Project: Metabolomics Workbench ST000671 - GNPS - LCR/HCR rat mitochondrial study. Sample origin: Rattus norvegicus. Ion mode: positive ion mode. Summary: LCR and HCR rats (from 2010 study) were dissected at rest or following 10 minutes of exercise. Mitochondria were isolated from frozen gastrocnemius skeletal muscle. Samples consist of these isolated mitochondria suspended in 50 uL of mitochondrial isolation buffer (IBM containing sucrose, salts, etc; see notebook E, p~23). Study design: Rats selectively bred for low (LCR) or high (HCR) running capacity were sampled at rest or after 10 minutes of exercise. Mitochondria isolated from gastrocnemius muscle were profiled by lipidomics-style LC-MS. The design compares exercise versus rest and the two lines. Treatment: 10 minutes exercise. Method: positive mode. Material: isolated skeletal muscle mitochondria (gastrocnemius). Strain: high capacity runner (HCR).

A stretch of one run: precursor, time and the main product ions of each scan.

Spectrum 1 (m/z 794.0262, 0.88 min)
59.0622 -- 13
131.0714 -- 7
133.0872 -- 10
757.4767 -- 100
759.4204 -- 24

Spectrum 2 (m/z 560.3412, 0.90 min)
103.0436 -- 2
163.0984 -- 2
191.0941 -- 1
205.0631 -- 1
223.0905 -- 2
231.1711 -- 2
233.1806 -- 3
261.2180 -- 2
267.1245 -- 1
277.2158 -- 6
291.1895 -- 1
335.2237 -- 12
379.2389 -- 2
379.2604 -- 4
431.1851 -- 7
431.2082 -- 2
525.2856 -- 3
525.3221 -- 2
543.3118 -- 16
543.3310 -- 3
543.3430 -- 3
560.3416 -- 100

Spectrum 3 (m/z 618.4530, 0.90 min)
89.0614 -- 21
177.1149 -- 31
233.1809 -- 24
275.1931 -- 4
275.2080 -- 15
277.2104 -- 13
335.2235 -- 5
583.3728 -- 13
601.3087 -- 6
601.3950 -- 100

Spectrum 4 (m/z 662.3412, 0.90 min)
133.0867 -- 49
233.1873 -- 5
275.1974 -- 32
277.2187 -- 12
335.2274 -- 100
645.4000 -- 18
645.4189 -- 54
645.4518 -- 45
647.4398 -- 36
662.3424 -- 9

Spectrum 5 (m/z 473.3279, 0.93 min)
57.0729 -- 11
87.0462 -- 3
89.0606 -- 14
121.0652 -- 16
133.0861 -- 18
147.0804 -- 5
165.0904 -- 8
175.0950 -- 3
177.1121 -- 13
209.1181 -- 5
221.1389 -- 6
233.1896 -- 13
265.1664 -- 3
277.2166 -- 17
321.2440 -- 4
353.2224 -- 3
400.2381 -- 6
408.7516 -- 34
459.2763 -- 3
464.8149 -- 77
465.3160 -- 3
473.3290 -- 100

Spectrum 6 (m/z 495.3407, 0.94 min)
57.0724 -- 8
87.0445 -- 3
89.0602 -- 10
121.0647 -- 8
131.0694 -- 2
133.0852 -- 17
147.0799 -- 3
165.0902 -- 7
175.0953 -- 2
177.1118 -- 11
199.1244 -- 2
209.1165 -- 3
221.1375 -- 4
233.1893 -- 11
265.1623 -- 2
277.2152 -- 15
321.2416 -- 3
422.2499 -- 4
430.7629 -- 29
486.8257 -- 62
487.3256 -- 4
495.3388 -- 100

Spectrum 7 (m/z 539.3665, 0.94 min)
57.0720 -- 3
87.0447 -- 2
89.0607 -- 6
121.0650 -- 4
133.0863 -- 11
147.0800 -- 2
165.0893 -- 3
177.1124 -- 6
199.1239 -- 1
209.1180 -- 2
221.1376 -- 3
233.1900 -- 7
277.2147 -- 8
321.2421 -- 1
353.2157 -- 1
466.2799 -- 1
474.7900 -- 11
503.3008 -- 2
520.3299 -- 2
530.8499 -- 34
531.3557 -- 4
539.3650 -- 100

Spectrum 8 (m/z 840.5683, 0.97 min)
89.0607 -- 2
131.0699 -- 1
133.0859 -- 7
165.0904 -- 1
175.0963 -- 2
177.1118 -- 5
221.1378 -- 2
233.1898 -- 5
259.2044 -- 1
265.1630 -- 1
277.2158 -- 10
303.2312 -- 1
309.1903 -- 2
321.2414 -- 3
353.2159 -- 1
711.4128 -- 3
779.5070 -- 1
823.5372 -- 40
837.8802 -- 2
840.5625 -- 100

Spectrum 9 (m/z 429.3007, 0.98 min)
57.0729 -- 22
89.0606 -- 15
113.1328 -- 4
121.0651 -- 22
133.0863 -- 21
147.0802 -- 5
165.0913 -- 14
175.0962 -- 4
177.1118 -- 15
209.1176 -- 7
221.1386 -- 6
233.1901 -- 13
265.1629 -- 4
277.2167 -- 17
309.1877 -- 3
321.2441 -- 3
356.2132 -- 7
364.7258 -- 34
415.2535 -- 4
420.7893 -- 86
421.2877 -- 4
429.3019 -- 100

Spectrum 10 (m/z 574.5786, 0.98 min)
57.0734 -- 3
87.0458 -- 4
133.0640 -- 22
133.0895 -- 18
221.1345 -- 26
257.1933 -- 9
275.1909 -- 5
275.1987 -- 25
277.2114 -- 11
319.2251 -- 8
321.2462 -- 5
363.2614 -- 13
447.2471 -- 6
513.3391 -- 3
557.3632 -- 100
559.3826 -- 40

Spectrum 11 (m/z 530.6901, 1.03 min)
89.0600 -- 4
121.0649 -- 5
133.0850 -- 7
175.1082 -- 11
177.1161 -- 8
221.1342 -- 10
231.1768 -- 7
233.1883 -- 15
275.1934 -- 17
275.2031 -- 7
321.2400 -- 4
403.2176 -- 26
513.3423 -- 100
515.3568 -- 60

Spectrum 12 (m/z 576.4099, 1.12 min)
57.0730 -- 8
89.0606 -- 17
121.0646 -- 19
133.0854 -- 45
147.0799 -- 13
165.0904 -- 26
177.1117 -- 34
209.1165 -- 16
221.1378 -- 13
233.1892 -- 44
259.2054 -- 9
265.1636 -- 8
277.2150 -- 84
321.2416 -- 28
359.2051 -- 10
403.2311 -- 9
447.2565 -- 66
471.3305 -- 8
515.3558 -- 11
559.3803 -- 100
574.5747 -- 8
576.4070 -- 84
